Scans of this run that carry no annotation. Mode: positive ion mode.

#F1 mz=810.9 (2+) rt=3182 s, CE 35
666.0 161
680.1 689
681.0 142
722.7 170
728.2 66
736.6 999
737.5 114
788.1 161
793.8 59
994.6 65
1065.6 115
1164.5 215
1165.7 118
1221.6 76

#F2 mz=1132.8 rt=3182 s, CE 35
665.5 50
1101.4 999
1102.5 48

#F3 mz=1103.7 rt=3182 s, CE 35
485.4 147
486.3 125
607.4 92
632.4 87
647.3 211
665.3 999
666.4 412
667.4 119
892.4 134
893.3 68
1043.5 293
1044.5 202
1083.7 246
1084.7 149

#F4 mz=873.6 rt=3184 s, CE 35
533.4 589
534.4 222
535.4 51
592.5 236
593.4 999
594.4 422
595.4 88

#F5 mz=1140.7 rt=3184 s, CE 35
1010.6 41
1053.6 33
1081.7 999
1082.7 579
1083.7 200
1084.8 52
1121.7 414
1122.7 247
1123.7 102

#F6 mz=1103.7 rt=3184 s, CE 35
485.4 157
486.4 97
607.3 115
647.4 220
665.3 999
666.4 400
667.4 90
892.5 137
893.5 91
1043.4 298
1044.5 207
1045.5 74
1083.6 197
1084.7 135

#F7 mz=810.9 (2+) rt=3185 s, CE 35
666.1 167
667.1 73
680.1 715
681.1 120
722.5 138
736.6 999
737.5 243
788.1 183
788.9 67
793.4 111
1065.4 95
1164.5 182
1165.6 114
1221.7 101

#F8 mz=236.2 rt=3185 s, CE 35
86.0 999
87.1 66

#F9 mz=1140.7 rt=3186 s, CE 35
1010.6 32
1053.7 33
1081.7 999
1082.7 539
1083.7 184
1084.7 38
1121.7 383
1122.7 210
1123.7 70

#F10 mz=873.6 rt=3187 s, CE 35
533.4 558
534.4 224
535.4 42
592.6 239
593.4 999
594.4 401
595.4 76

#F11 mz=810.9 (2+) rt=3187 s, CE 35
666.2 294
679.8 441
680.6 455
722.6 246
727.9 137
736.3 827
737.1 999
788.2 299
793.4 126
1065.4 135
1164.6 272
1165.6 220
1166.6 102
1221.8 119

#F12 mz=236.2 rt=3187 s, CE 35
86.1 999
87.1 75

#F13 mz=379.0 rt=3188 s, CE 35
310.0 999
311.1 145
312.0 274

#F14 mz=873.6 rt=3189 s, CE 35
533.3 513
534.4 176
535.5 39
561.4 31
592.3 176
593.4 999
594.3 397
595.4 76

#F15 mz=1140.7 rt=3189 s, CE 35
1010.7 58
1081.7 999
1082.7 568
1083.7 213
1084.7 54
1121.7 371
1122.7 198
1123.8 96

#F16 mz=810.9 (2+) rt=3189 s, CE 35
666.0 166
680.1 454
681.2 112
722.5 162
736.7 999
737.6 148
788.1 170
788.9 62
793.4 63
1065.6 102
1164.6 230
1165.7 115
1221.6 102
1222.8 64

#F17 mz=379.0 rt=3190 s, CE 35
310.0 999
311.1 133
312.1 280

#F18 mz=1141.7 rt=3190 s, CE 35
1010.5 53
1081.6 999
1082.7 665
1083.8 196
1084.8 68
1121.7 366
1122.7 284
1123.7 116

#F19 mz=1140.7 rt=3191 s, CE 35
1010.6 36
1053.7 43
1081.6 999
1082.7 461
1083.7 195
1084.8 59
1121.7 434
1122.7 208
1123.7 87

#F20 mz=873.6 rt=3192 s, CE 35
533.4 542
534.4 203
535.4 37
592.5 209
593.4 999
594.4 334
595.4 70

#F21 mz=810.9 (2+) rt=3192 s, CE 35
666.1 223
679.9 408
680.6 457
722.8 122
723.7 59
727.7 58
736.6 999
737.6 260
788.1 143
793.3 89
1065.6 87
1164.6 215
1165.7 142
1221.5 111

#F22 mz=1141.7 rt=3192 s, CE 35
1010.6 41
1053.8 34
1081.7 999
1082.7 478
1083.6 263
1084.7 92
1111.6 34
1121.7 408
1122.7 216
1123.7 117
1124.9 35

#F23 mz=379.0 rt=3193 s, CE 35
310.0 999
311.0 129
312.0 261

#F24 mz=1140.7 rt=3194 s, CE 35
1010.6 45
1011.6 34
1053.6 46
1081.1 85
1081.7 999
1082.7 647
1083.7 235
1084.8 83
1112.0 32
1121.7 390
1122.7 245
1123.8 120

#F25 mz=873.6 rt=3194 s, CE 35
533.4 554
534.4 194
535.4 40
592.5 205
593.4 999
594.3 364
595.3 77

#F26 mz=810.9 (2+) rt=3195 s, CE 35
665.9 116
666.6 112
680.1 658
681.0 124
722.7 212
736.7 999
737.6 248
788.2 225
793.3 86
1065.5 85
1164.7 253
1165.7 111
1221.6 83
1222.6 91

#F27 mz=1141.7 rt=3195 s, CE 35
1010.5 53
1011.6 35
1053.8 30
1081.7 999
1082.7 532
1083.7 335
1084.6 83
1111.7 36
1121.7 447
1122.7 234
1123.8 121
1124.6 33

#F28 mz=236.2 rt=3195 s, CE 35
86.1 999
87.1 63

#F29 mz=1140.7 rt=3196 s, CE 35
1010.7 40
1081.7 999
1082.7 562
1083.7 254
1084.7 35
1121.8 399
1122.8 217
1123.9 87

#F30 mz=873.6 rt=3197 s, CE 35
533.4 541
534.4 172
535.5 49
592.3 187
593.3 999
594.3 378
595.3 87

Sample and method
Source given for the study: Solanum melongena
MS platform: LTQ-FT (Thermo Fisher Scientific)
Sample: cultivar: Senryounigou; tissue: fruit; organism: Solanum melongena
Study: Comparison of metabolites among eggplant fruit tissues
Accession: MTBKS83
